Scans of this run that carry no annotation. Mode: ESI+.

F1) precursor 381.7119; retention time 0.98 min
380.189 [100]; 136.075 [97]; 215.142 [71]; 381.707 [57]; 292.132 [45]; 239.153 [42]; 110.071 [36]; 270.144 [32]; 240.136 [31]; 129.102 [30]; 257.156 [26]; 181.097 [24]; 211.142 [20]; 156.077 [20]; 173.088 [18]; 207.110 [17]; 343.231 [16]; 137.076 [16]; 91.055 [15]; 118.088 [15]; 235.107 [14]; 106.052 [14].

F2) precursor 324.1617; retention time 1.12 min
272.134 [100]; 301.159 [44]; 229.154 [43]; 200.151 [28]; 273.140 [24]; 183.152 [22]; 161.106 [21]; 213.085 [19]; 166.063 [17]; 210.094 [15]; 254.128 [15]; 322.169 [14]; 183.123 [14]; 177.102 [14]; 199.100 [13]; 207.115 [13]; 235.111 [13]; 144.087 [12]; 306.145 [12]; 241.143 [12]; 312.160 [11]; 173.129 [11].

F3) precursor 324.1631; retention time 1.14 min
272.134 [100]; 229.156 [58]; 183.148 [33]; 301.160 [20]; 200.152 [20]; 230.155 [19]; 144.084 [16]; 273.133 [14]; 120.079 [13]; 177.102 [11]; 173.128 [11]; 306.141 [11]; 151.072 [10]; 195.083 [10]; 210.084 [10]; 195.117 [9]; 86.099 [9]; 148.060 [8]; 175.091 [8]; 269.158 [7]; 213.092 [7]; 245.132 [7].

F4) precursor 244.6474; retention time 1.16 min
104.051 [100]; 120.079 [97]; 181.097 [81]; 217.136 [81]; 129.102 [73]; 243.133 [48]; 183.152 [45]; 144.081 [44]; 147.115 [44]; 227.095 [38]; 158.102 [37]; 146.067 [33]; 222.118 [33]; 188.073 [32]; 229.104 [32]; 182.116 [31]; 147.073 [30]; 227.139 [29]; 226.166 [28]; 183.118 [27]; 200.150 [27]; 218.135 [27].

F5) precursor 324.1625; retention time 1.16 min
272.136 [100]; 229.157 [52]; 273.135 [23]; 207.116 [15]; 200.147 [12]; 112.089 [12]; 244.143 [11]; 230.163 [11]; 312.181 [10]; 301.162 [10]; 255.112 [10]; 183.121 [8]; 245.149 [8]; 185.135 [8]; 324.158 [8]; 183.149 [8]; 120.087 [8]; 205.077 [8]; 239.112 [8]; 271.154 [7]; 210.090 [7]; 177.108 [7].

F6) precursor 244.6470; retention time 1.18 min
217.135 [100]; 181.092 [81]; 183.149 [69]; 129.106 [65]; 104.056 [62]; 243.133 [59]; 121.064 [57]; 227.126 [55]; 84.085 [51]; 226.162 [48]; 227.098 [43]; 120.079 [42]; 197.126 [39]; 217.071 [37]; 218.143 [36]; 229.122 [35]; 147.113 [34]; 130.072 [33]; 164.097 [30]; 203.086 [29]; 228.122 [28]; 148.112 [27].

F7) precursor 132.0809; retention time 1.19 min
132.078 [100]; 86.099 [26]; 86.076 [12]; 105.072 [7].

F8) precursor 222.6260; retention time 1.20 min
130.049 [100]; 173.125 [72]; 201.125 [71]; 185.168 [54]; 84.047 [45]; 115.087 [35]; 214.111 [18]; 203.085 [17]; 174.134 [15]; 130.008 [15]; 120.080 [14]; 129.107 [14]; 195.073 [14]; 216.078 [14]; 109.097 [14]; 213.091 [13]; 213.159 [13]; 110.074 [12]; 175.090 [12]; 185.140 [12]; 178.123 [11]; 198.075 [11].

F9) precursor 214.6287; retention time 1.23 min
130.048 [100]; 185.127 [49]; 169.132 [30]; 157.128 [29]; 115.089 [28]; 187.139 [22]; 84.037 [18]; 197.120 [16]; 185.017 [16]; 213.128 [16]; 168.110 [14]; 98.100 [14]; 211.125 [14]; 97.082 [13]; 152.109 [13]; 153.093 [13]; 181.120 [13]; 100.080 [12]; 130.082 [12]; 138.093 [12]; 166.123 [12]; 167.126 [12].

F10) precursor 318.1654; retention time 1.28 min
187.070 [100]; 201.124 [44]; 173.131 [38]; 316.184 [36]; 129.104 [29]; 300.151 [27]; 229.121 [26]; 217.141 [26]; 116.076 [22]; 132.103 [20]; 197.132 [17]; 183.114 [17]; 244.111 [14]; 196.101 [14]; 184.098 [14]; 245.137 [14]; 147.071 [13]; 270.144 [13]; 288.131 [13]; 148.062 [13]; 315.081 [13]; 86.095 [13].

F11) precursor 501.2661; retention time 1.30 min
215.140 [100]; 501.268 [56]; 483.262 [54]; 499.268 [50]; 244.128 [41]; 187.108 [24]; 287.132 [24]; 316.185 [24]; 186.087 [20]; 243.111 [19]; 229.116 [17]; 274.142 [15]; 299.174 [15]; 317.149 [13]; 216.139 [13]; 332.146 [12]; 344.178 [12]; 243.141 [11]; 167.088 [10]; 186.129 [10]; 181.098 [10]; 484.227 [10].

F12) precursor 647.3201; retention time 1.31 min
647.320 [100]; 244.129 [37]; 583.318 [35]; 229.152 [12]; 444.249 [10]; 584.323 [9]; 272.134 [9]; 644.324 [9]; 230.108 [8]; 255.118 [7]; 470.231 [7]; 245.116 [6]; 255.101 [6]; 329.193 [5]; 175.122 [5]; 645.338 [5]; 230.158 [5]; 442.262 [4]; 442.239 [4]; 584.283 [4]; 183.130 [4]; 231.110 [4].

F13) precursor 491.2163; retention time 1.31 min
229.155 [100]; 491.214 [45]; 230.160 [24]; 263.067 [20]; 489.253 [18]; 182.048 [14]; 203.100 [13]; 488.263 [10]; 261.085 [10]; 261.144 [10]; 230.136 [10]; 244.169 [10]; 215.143 [9]; 229.119 [9]; 262.120 [8]; 86.095 [7]; 231.099 [7]; 263.139 [7]; 444.250 [7]; 245.109 [6]; 199.074 [6]; 217.118 [6].

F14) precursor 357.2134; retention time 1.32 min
242.151 [100]; 357.208 [89]; 129.103 [18]; 173.086 [15]; 102.053 [14]; 211.118 [13]; 245.126 [12]; 86.094 [11]; 225.125 [11]; 133.060 [11]; 244.115 [10]; 243.153 [10]; 214.154 [10]; 131.116 [9]; 178.078 [9]; 355.188 [8]; 199.106 [8]; 227.183 [8]; 282.181 [8]; 169.099 [7]; 197.117 [7]; 341.206 [7].

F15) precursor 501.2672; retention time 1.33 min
215.140 [100]; 244.129 [66]; 187.108 [65]; 499.269 [51]; 501.267 [48]; 243.107 [40]; 344.183 [40]; 316.189 [31]; 186.086 [30]; 226.082 [23]; 244.092 [22]; 147.076 [20]; 215.102 [19]; 484.251 [18]; 483.258 [18]; 288.126 [15]; 274.150 [15]; 211.110 [14]; 203.100 [14]; 197.128 [13]; 245.128 [13]; 229.158 [11].

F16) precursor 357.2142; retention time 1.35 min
357.212 [100]; 242.151 [62]; 173.094 [22]; 355.199 [22]; 268.167 [19]; 243.138 [17]; 133.061 [17]; 183.114 [15]; 199.181 [13]; 227.180 [13]; 86.099 [12]; 148.057 [12]; 216.137 [11]; 185.152 [10]; 116.073 [10]; 175.117 [9]; 220.111 [9]; 204.125 [9]; 211.146 [9]; 129.102 [9]; 183.149 [8]; 188.086 [8].

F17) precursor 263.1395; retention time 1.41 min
263.139 [100]; 157.135 [37]; 244.167 [33]; 185.128 [27]; 226.157 [5]; 188.070 [5]; 158.137 [5]; 230.151 [5]; 147.117 [5]; 245.171 [4]; 195.114 [3]; 213.122 [3]; 86.097 [3]; 129.100 [2]; 187.105 [2]; 212.135 [2]; 126.053 [2]; 251.146 [2]; 255.154 [2]; 227.113 [2]; 150.053 [1]; 216.109 [1].

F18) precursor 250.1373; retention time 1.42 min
120.081 [100]; 219.152 [94]; 235.118 [48]; 156.078 [35]; 247.143 [20]; 236.113 [15]; 110.070 [12]; 104.054 [10]; 166.059 [10]; 197.132 [10]; 158.096 [10]; 233.139 [9]; 169.130 [9]; 231.160 [9]; 175.120 [7]; 247.117 [7]; 105.046 [7]; 129.105 [7]; 162.096 [7]; 184.107 [7]; 220.137 [7]; 166.042 [7].

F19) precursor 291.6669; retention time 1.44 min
215.137 [100]; 118.086 [63]; 240.132 [60]; 244.176 [55]; 227.140 [51]; 247.151 [50]; 129.100 [50]; 106.037 [49]; 241.145 [49]; 275.144 [45]; 227.111 [42]; 169.135 [40]; 221.173 [40]; 165.058 [37]; 219.133 [35]; 86.096 [35]; 179.119 [35]; 101.067 [34]; 116.072 [34]; 247.105 [32]; 112.019 [31]; 132.066 [31].

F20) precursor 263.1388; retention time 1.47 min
263.139 [100]; 157.134 [50]; 244.166 [41]; 185.126 [34]; 187.105 [10]; 86.096 [10]; 245.091 [7]; 226.154 [7]; 245.172 [6]; 244.128 [5]; 129.103 [5]; 230.149 [5]; 87.100 [4]; 168.091 [4]; 147.117 [4]; 186.131 [3]; 157.090 [3]; 188.067 [3]; 195.116 [3]; 130.087 [2]; 129.072 [2]; 158.130 [2].

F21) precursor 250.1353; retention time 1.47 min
120.081 [100]; 156.078 [69]; 219.149 [50]; 235.120 [42]; 247.140 [22]; 121.084 [21]; 102.055 [19]; 110.071 [18]; 178.081 [11]; 157.088 [9]; 188.106 [9]; 104.048 [8]; 191.137 [8]; 197.123 [7]; 85.080 [7]; 234.116 [7]; 158.065 [7]; 238.147 [7]; 130.084 [6]; 231.121 [6]; 156.029 [6]; 162.107 [6].

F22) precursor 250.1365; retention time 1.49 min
120.081 [100]; 219.151 [52]; 156.076 [40]; 121.084 [22]; 102.055 [21]; 104.052 [19]; 235.123 [18]; 247.150 [17]; 220.151 [12]; 178.134 [11]; 86.093 [10]; 110.072 [8]; 183.073 [7]; 106.048 [7]; 162.110 [7]; 183.124 [7]; 103.054 [7]; 86.018 [7]; 107.057 [6]; 237.122 [6]; 152.028 [6]; 173.115 [6].

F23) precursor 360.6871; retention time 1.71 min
360.686 [100]; 116.070 [90]; 129.101 [60]; 227.175 [38]; 110.071 [35]; 251.145 [17]; 166.065 [16]; 359.154 [15]; 235.121 [15]; 247.130 [15]; 226.122 [13]; 207.150 [13]; 176.114 [13]; 355.154 [12]; 86.099 [11]; 181.057 [10]; 227.107 [10]; 309.155 [10]; 199.065 [10]; 148.061 [10]; 244.133 [10]; 130.085 [9].

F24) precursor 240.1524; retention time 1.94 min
86.097 [100]; 110.073 [71]; 166.061 [70]; 116.072 [40]; 223.155 [39]; 235.120 [31]; 240.152 [29]; 234.124 [26]; 178.132 [22]; 214.054 [19]; 225.100 [14]; 183.151 [14]; 190.135 [14]; 156.069 [12]; 150.050 [11]; 199.173 [10]; 116.050 [10]; 197.133 [9]; 180.116 [8]; 120.083 [8]; 168.052 [8]; 126.044 [8].

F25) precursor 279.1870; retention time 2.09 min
116.071 [100]; 230.151 [20]; 256.164 [11]; 129.102 [11]; 117.077 [8]; 185.166 [5]; 212.141 [5]; 210.160 [4]; 84.083 [4]; 279.187 [4]; 84.041 [4]; 195.113 [3]; 231.146 [3]; 86.096 [3]; 229.152 [3]; 238.152 [3]; 270.190 [3]; 235.120 [2]; 208.157 [2]; 253.137 [2]; 263.171 [2]; 183.147 [2].

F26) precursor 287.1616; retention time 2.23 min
116.071 [100]; 214.130 [31]; 117.074 [7]; 186.136 [6]; 120.081 [5]; 169.108 [5]; 112.085 [5]; 215.134 [3]; 156.095 [3]; 197.103 [3]; 217.134 [2]; 142.099 [2].

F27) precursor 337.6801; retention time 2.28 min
244.131 [100]; 143.118 [45]; 171.114 [41]; 227.105 [15]; 245.133 [14]; 233.127 [11]; 261.124 [9]; 147.080 [7]; 233.164 [5]; 86.096 [5]; 115.082 [4]; 234.132 [4]; 172.110 [4]; 261.160 [4]; 269.168 [4]; 178.137 [3]; 241.139 [3]; 130.054 [3]; 191.121 [3]; 227.074 [3]; 180.076 [3]; 226.131 [3].

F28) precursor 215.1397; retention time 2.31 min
213.128 [100]; 199.070 [74]; 169.137 [70]; 86.097 [65]; 98.016 [62]; 208.105 [54]; 169.071 [51].

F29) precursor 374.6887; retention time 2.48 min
244.165 [100]; 167.082 [67]; 233.097 [42]; 185.093 [36]; 217.134 [24]; 243.080 [22]; 261.089 [18]; 215.084 [18]; 340.133 [17]; 245.169 [13]; 147.113 [12]; 245.127 [12]; 226.153 [9]; 234.098 [6]; 129.100 [6]; 120.079 [6]; 168.083 [5]; 102.054 [5]; 365.683 [5]; 216.091 [4]; 244.093 [4]; 242.149 [4].

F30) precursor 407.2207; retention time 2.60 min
217.118 [100]; 183.149 [21]; 312.189 [21]; 286.138 [18]; 187.070 [15]; 218.119 [13]; 211.144 [9]; 318.163 [9]; 241.121 [8]; 215.138 [7]; 294.182 [7]; 197.123 [6]; 199.103 [6]; 407.222 [5]; 284.124 [5]; 116.072 [5]; 359.194 [5]; 195.111 [4]; 257.111 [3]; 258.148 [3]; 166.087 [3]; 171.112 [3].

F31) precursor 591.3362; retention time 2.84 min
229.154 [100]; 588.302 [77]; 496.276 [64]; 589.306 [46]; 344.182 [43]; 351.203 [39]; 227.103 [29]; 217.133 [28]; 379.197 [28]; 237.120 [26]; 229.122 [21]; 345.187 [20]; 230.115 [19]; 215.143 [17]; 265.119 [17]; 266.109 [16]; 199.108 [16]; 211.140 [11]; 455.283 [11]; 183.148 [11]; 245.124 [11]; 497.281 [11].

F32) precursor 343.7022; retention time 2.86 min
229.154 [100]; 214.131 [14]; 230.154 [13]; 311.185 [10]; 116.068 [5]; 243.134 [5]; 278.158 [5]; 169.105 [4]; 230.114 [4]; 197.105 [4]; 215.129 [3]; 253.091 [3]; 213.083 [3]; 244.129 [2]; 186.136 [2]; 112.087 [2]; 183.150 [2].

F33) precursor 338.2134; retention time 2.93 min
116.071 [100]; 237.133 [47]; 261.137 [21]; 209.137 [15]; 251.150 [14]; 215.140 [13]; 117.075 [13]; 220.109 [11]; 110.071 [11]; 166.057 [10]; 223.154 [9]; 229.156 [9]; 211.148 [7]; 238.133 [7]; 279.147 [6]; 332.209 [5]; 233.140 [5]; 305.191 [5]; 86.087 [5]; 178.132 [4]; 277.198 [4]; 216.135 [4].

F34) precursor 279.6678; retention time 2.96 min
120.080 [100]; 166.087 [57]; 171.151 [45]; 199.143 [40]; 169.133 [23]; 121.085 [17]; 263.136 [16]; 197.126 [15]; 182.115 [15]; 183.125 [13]; 195.113 [10]; 167.089 [8]; 264.136 [8]; 126.056 [7]; 172.151 [6]; 266.188 [5]; 167.120 [5]; 278.080 [4]; 132.091 [4]; 229.150 [3]; 131.051 [3]; 98.061 [3].

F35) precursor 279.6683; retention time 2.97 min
120.081 [100]; 171.149 [76]; 199.144 [73]; 166.088 [70]; 263.138 [22]; 121.086 [13]; 126.054 [12]; 197.125 [12]; 169.134 [11]; 182.120 [11]; 172.141 [10]; 200.152 [9]; 217.126 [7]; 167.088 [6]; 201.143 [6]; 167.119 [6]; 168.107 [6]; 195.103 [6]; 170.136 [5]; 265.135 [5]; 169.096 [5]; 230.162 [5].

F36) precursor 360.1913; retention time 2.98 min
360.192 [100]; 263.143 [40]; 116.060 [12]; 203.109 [10]; 182.078 [9]; 118.091 [7]; 264.138 [7]; 209.049 [5]; 215.138 [5]; 230.164 [5]; 283.118 [5]; 312.197 [5]; 227.115 [5]; 308.188 [5]; 244.135 [5]; 136.073 [4]; 185.127 [4]; 245.188 [4]; 194.126 [4]; 214.161 [4]; 325.191 [4]; 231.111 [4].

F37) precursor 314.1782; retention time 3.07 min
245.128 [100]; 217.131 [68]; 155.082 [63]; 116.070 [48]; 246.131 [47]; 165.079 [40]; 229.157 [40]; 209.109 [35]; 120.080 [28]; 156.083 [27]; 278.226 [27]; 218.133 [25]; 233.101 [25]; 171.109 [23]; 266.143 [23]; 211.143 [22]; 252.132 [22]; 86.086 [22]; 130.064 [22]; 240.113 [22]; 185.093 [21]; 184.103 [20].

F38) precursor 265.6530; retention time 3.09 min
155.079 [100]; 86.096 [83]; 229.154 [38]; 127.087 [37]; 217.134 [22]; 243.147 [20]; 256.138 [19]; 138.081 [19]; 245.133 [17]; 183.148 [17]; 186.114 [15]; 156.085 [13]; 132.100 [13]; 120.080 [12]; 133.105 [11]; 262.125 [9]; 128.088 [8]; 116.091 [8]; 227.118 [8]; 140.071 [7]; 252.097 [7]; 91.052 [7].

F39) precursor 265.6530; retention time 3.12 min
155.083 [100]; 229.156 [72]; 127.086 [61]; 86.096 [54]; 256.144 [51]; 183.156 [39]; 217.141 [36]; 120.084 [28]; 132.105 [24]; 115.083 [23]; 116.073 [20]; 186.104 [17]; 261.122 [17]; 87.102 [16]; 132.090 [14]; 243.145 [14]; 245.126 [14]; 264.130 [12]; 156.081 [11]; 91.055 [11]; 86.076 [8]; 262.169 [8].

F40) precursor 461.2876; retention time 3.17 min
245.114 [100]; 461.292 [81]; 229.155 [72]; 251.149 [47]; 227.103 [34]; 223.155 [32]; 116.073 [32]; 344.188 [27]; 183.153 [25]; 230.161 [24]; 301.150 [24]; 199.109 [24]; 247.133 [23]; 110.073 [22]; 226.118 [21]; 302.144 [20]; 251.118 [18]; 197.127 [18]; 118.079 [17]; 178.132 [17]; 244.167 [16]; 215.144 [16].

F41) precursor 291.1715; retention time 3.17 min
178.088 [100]; 291.171 [61]; 179.091 [26]; 243.115 [13]; 193.096 [11]; 165.084 [11]; 178.057 [8]; 230.105 [8]; 178.021 [8]; 110.066 [8]; 188.142 [7]; 242.133 [7]; 275.079 [7]; 255.169 [6]; 244.117 [6]; 245.113 [5]; 252.149 [4]; 211.150 [3]; 86.093 [2].

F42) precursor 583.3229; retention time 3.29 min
229.154 [100]; 326.208 [49]; 230.114 [45]; 212.103 [43]; 116.073 [37]; 230.159 [37]; 327.214 [30]; 244.126 [29]; 328.217 [26]; 256.130 [24]; 169.100 [24]; 120.082 [24]; 580.320 [24]; 213.083 [23]; 245.106 [20]; 231.093 [18]; 353.181 [18]; 246.122 [17]; 583.315 [17]; 211.143 [16]; 580.227 [16]; 322.186 [16].

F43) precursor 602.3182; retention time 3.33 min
602.319 [100]; 229.155 [96]; 227.104 [35]; 600.344 [33]; 199.108 [25]; 331.158 [23]; 332.149 [17]; 116.071 [16]; 374.172 [13]; 230.160 [13]; 337.225 [13]; 225.125 [13]; 183.148 [11]; 342.237 [11]; 372.195 [10]; 230.117 [10]; 211.143 [10]; 217.134 [10]; 365.213 [9]; 252.128 [9]; 360.197 [8]; 244.125 [8].

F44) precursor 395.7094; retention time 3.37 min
229.157 [100]; 245.126 [31]; 261.129 [23]; 383.229 [16]; 86.094 [14]; 217.136 [14]; 230.160 [13]; 116.069 [11]; 136.072 [11]; 237.136 [10]; 302.148 [10]; 197.129 [9]; 286.178 [9]; 120.077 [9]; 393.154 [8]; 233.130 [8]; 118.079 [7]; 251.148 [7]; 245.098 [7]; 342.192 [7]; 327.153 [7]; 246.129 [7].

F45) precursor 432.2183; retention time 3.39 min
120.081 [100]; 223.108 [44]; 227.101 [19]; 245.127 [11]; 229.152 [11]; 116.071 [10]; 326.170 [9]; 199.106 [8]; 224.107 [7]; 217.138 [6]; 298.154 [6]; 397.204 [6]; 86.094 [5]; 169.099 [5]; 370.215 [5]; 300.169 [5]; 413.222 [4]; 263.137 [4]; 121.082 [4]; 76.038 [4]; 322.171 [4]; 244.125 [4].

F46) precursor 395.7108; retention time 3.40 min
229.155 [100]; 230.161 [13]; 350.214 [13]; 261.125 [12]; 237.138 [11]; 116.070 [11]; 197.129 [9]; 220.105 [8]; 376.197 [8]; 211.132 [7]; 310.215 [7]; 217.138 [7]; 233.134 [7]; 352.150 [7]; 223.157 [6]; 166.057 [6]; 238.132 [6]; 381.191 [6]; 262.133 [6]; 209.135 [5]; 348.208 [5]; 136.074 [5].

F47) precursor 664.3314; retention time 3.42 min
415.219 [100]; 326.206 [57]; 229.155 [49]; 222.125 [29]; 230.111 [25]; 439.288 [24]; 664.341 [23]; 662.371 [23]; 250.114 [21]; 183.148 [20]; 228.136 [18]; 416.210 [14]; 116.071 [13]; 217.117 [11]; 284.125 [11]; 661.335 [11]; 215.138 [10]; 205.093 [10]; 263.137 [9]; 223.124 [9]; 223.101 [8]; 244.132 [8].

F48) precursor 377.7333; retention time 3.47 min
229.155 [100]; 282.190 [26]; 229.108 [26]; 296.196 [20]; 376.215 [15]; 197.099 [14]; 244.132 [14]; 195.155 [13]; 360.188 [13]; 237.162 [12]; 328.197 [12]; 265.165 [12]; 263.148 [12]; 159.062 [11]; 282.294 [10]; 171.149 [10]; 234.144 [9]; 239.136 [9]; 102.054 [9]; 222.106 [9]; 361.193 [9]; 280.134 [9].

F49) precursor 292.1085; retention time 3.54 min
292.110 [100]; 162.059 [19]; 228.163 [19]; 160.065 [18]; 166.054 [16]; 264.105 [13]; 247.081 [13]; 223.090 [9]; 200.039 [8]; 187.119 [8]; 274.094 [8]; 127.042 [8]; 161.074 [7]; 132.027 [7]; 173.045 [7]; 260.069 [6]; 211.116 [6]; 240.084 [6]; 275.106 [5]; 156.103 [5]; 178.080 [5]; 195.073 [5].

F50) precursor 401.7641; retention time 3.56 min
229.154 [100]; 251.148 [90]; 364.241 [38]; 223.158 [34]; 261.136 [28]; 234.125 [22]; 376.201 [21]; 116.069 [18]; 230.159 [14]; 166.037 [13]; 365.233 [12]; 183.150 [11]; 166.064 [11]; 336.163 [10]; 364.187 [10]; 197.129 [10]; 229.092 [9]; 212.098 [9]; 127.127 [8]; 231.166 [8]; 356.143 [8]; 357.265 [8].

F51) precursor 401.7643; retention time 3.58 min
229.155 [100]; 251.151 [78]; 364.232 [40]; 234.116 [20]; 261.135 [17]; 211.145 [15]; 249.101 [15]; 376.196 [12]; 230.156 [11]; 252.150 [11]; 183.146 [10]; 95.061 [10]; 365.242 [9]; 224.160 [9]; 287.182 [9]; 279.127 [9]; 166.066 [8]; 120.079 [8]; 336.212 [8]; 136.078 [7]; 241.201 [7]; 104.055 [7].

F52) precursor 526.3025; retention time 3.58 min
526.304 [100]; 229.155 [89]; 215.140 [52]; 395.223 [36]; 524.290 [36]; 312.172 [23]; 227.151 [20]; 169.077 [17]; 244.133 [15]; 413.212 [15]; 310.158 [14]; 86.097 [13]; 230.161 [13]; 171.088 [12]; 181.097 [11]; 116.068 [11]; 523.297 [11]; 284.171 [10]; 225.138 [10]; 217.098 [8]; 279.137 [8]; 396.239 [7].

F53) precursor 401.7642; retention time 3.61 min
229.154 [100]; 251.148 [45]; 116.068 [35]; 362.189 [26]; 376.205 [22]; 249.103 [21]; 86.097 [19]; 230.148 [18]; 247.115 [18]; 215.138 [17]; 118.090 [15]; 336.162 [14]; 250.111 [14]; 244.125 [14]; 175.083 [14]; 212.129 [14]; 198.120 [13]; 120.084 [12]; 187.096 [12]; 229.116 [11]; 252.151 [11]; 234.136 [11].

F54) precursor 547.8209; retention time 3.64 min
229.155 [100]; 116.072 [34]; 244.132 [31]; 230.116 [26]; 230.159 [22]; 245.120 [14]; 199.148 [13]; 217.133 [13]; 326.201 [13]; 229.102 [11]; 376.185 [11]; 136.074 [10]; 120.082 [10]; 211.110 [7]; 211.140 [7]; 213.090 [7]; 247.159 [7]; 178.087 [7]; 546.291 [7]; 212.115 [7]; 128.104 [6]; 203.099 [6].

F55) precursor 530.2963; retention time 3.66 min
229.155 [100]; 530.298 [38]; 116.071 [25]; 223.109 [19]; 230.158 [18]; 120.082 [17]; 255.112 [17]; 245.132 [13]; 227.110 [10]; 244.130 [9]; 215.137 [9]; 416.171 [8]; 217.144 [7]; 155.081 [7]; 256.122 [7]; 136.065 [6]; 199.144 [6]; 277.150 [6]; 245.105 [6]; 205.093 [6]; 106.051 [5]; 189.122 [5].

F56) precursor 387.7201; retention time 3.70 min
229.157 [100]; 186.088 [19]; 285.128 [18]; 215.140 [18]; 302.163 [17]; 257.143 [14]; 274.165 [13]; 230.148 [13]; 187.120 [10]; 203.120 [10]; 231.173 [9]; 369.185 [9]; 256.181 [9]; 118.088 [9]; 275.161 [9]; 181.071 [8]; 227.174 [8]; 120.067 [8]; 245.131 [8]; 158.126 [7]; 123.076 [7]; 385.241 [7].

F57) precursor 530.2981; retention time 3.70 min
229.155 [100]; 215.139 [44]; 530.295 [40]; 116.070 [19]; 230.159 [16]; 226.122 [14]; 155.079 [12]; 325.176 [11]; 244.127 [10]; 245.129 [10]; 211.139 [10]; 188.071 [9]; 251.141 [8]; 198.126 [8]; 213.153 [8]; 169.135 [7]; 263.140 [7]; 205.103 [7]; 183.149 [7]; 485.306 [7]; 272.168 [6]; 367.245 [6].

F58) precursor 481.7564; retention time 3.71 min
120.080 [100]; 229.154 [57]; 223.110 [54]; 171.114 [54]; 116.068 [35]; 244.130 [31]; 227.106 [30]; 268.176 [28]; 230.161 [27]; 244.106 [27]; 326.151 [27]; 229.115 [27]; 215.140 [26]; 326.202 [25]; 360.190 [23]; 231.089 [23]; 323.178 [23]; 197.128 [22]; 212.179 [22]; 245.132 [22]; 316.182 [21]; 183.150 [21].

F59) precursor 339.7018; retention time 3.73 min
212.117 [100]; 116.070 [83]; 325.202 [49]; 185.106 [28]; 105.034 [19]; 326.196 [16]; 195.088 [14]; 325.137 [11]; 223.087 [8]; 213.122 [8]; 189.083 [8]; 338.124 [7]; 240.111 [6]; 280.187 [5]; 281.188 [5]; 321.110 [5]; 214.125 [5]; 156.075 [5]; 186.112 [5]; 197.106 [5]; 219.078 [5]; 224.069 [4].

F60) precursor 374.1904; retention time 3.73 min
116.070 [100]; 233.127 [34]; 279.143 [14]; 372.223 [12]; 231.147 [12]; 117.074 [10]; 231.116 [10]; 261.130 [10]; 240.142 [9]; 120.057 [9]; 136.072 [8]; 234.138 [8]; 372.189 [8]; 86.094 [7]; 234.112 [6]; 243.135 [6]; 116.044 [6]; 215.074 [5]; 259.134 [5]; 174.128 [5]; 334.226 [5]; 331.139 [5].

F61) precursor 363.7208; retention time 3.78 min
229.156 [100]; 260.153 [90]; 200.168 [72]; 288.154 [53]; 215.131 [31]; 194.094 [29]; 183.149 [24]; 96.045 [21]; 116.064 [21]; 162.081 [20]; 87.095 [19]; 289.156 [19]; 285.140 [19]; 235.082 [18]; 308.227 [18]; 357.178 [17]; 195.127 [16]; 175.062 [16]; 225.093 [16]; 331.183 [16]; 256.102 [15]; 261.148 [15].

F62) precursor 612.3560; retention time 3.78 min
229.155 [100]; 245.119 [75]; 215.138 [52]; 116.072 [48]; 344.175 [40]; 298.202 [38]; 199.144 [36]; 244.130 [32]; 455.266 [29]; 171.143 [28]; 373.181 [28]; 213.124 [26]; 331.150 [26]; 227.110 [25]; 284.131 [25]; 298.120 [25]; 345.186 [24]; 585.332 [23]; 296.193 [22]; 250.126 [21]; 302.123 [20]; 342.186 [19].

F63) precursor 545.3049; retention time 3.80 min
229.155 [100]; 116.067 [42]; 245.121 [39]; 383.231 [34]; 173.129 [33]; 300.189 [32]; 201.125 [24]; 200.136 [22]; 326.208 [19]; 325.180 [18]; 132.102 [16]; 384.224 [16]; 286.178 [16]; 211.109 [14]; 230.157 [14]; 326.174 [14]; 167.075 [13]; 360.183 [12]; 212.106 [12]; 217.133 [12]; 219.147 [11]; 463.258 [11].

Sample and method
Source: Staphylococcus epidermidis
Acquired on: maXis
Preparation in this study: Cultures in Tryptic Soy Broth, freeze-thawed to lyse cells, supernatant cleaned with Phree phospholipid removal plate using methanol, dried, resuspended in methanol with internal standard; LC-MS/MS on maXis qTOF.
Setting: healthy human skin isolate
Extract: methanol
Medium: Tryptic Soy Broth
Material: bacterial culture supernatant extract
Project: Staphylococcus healthy skin isolates
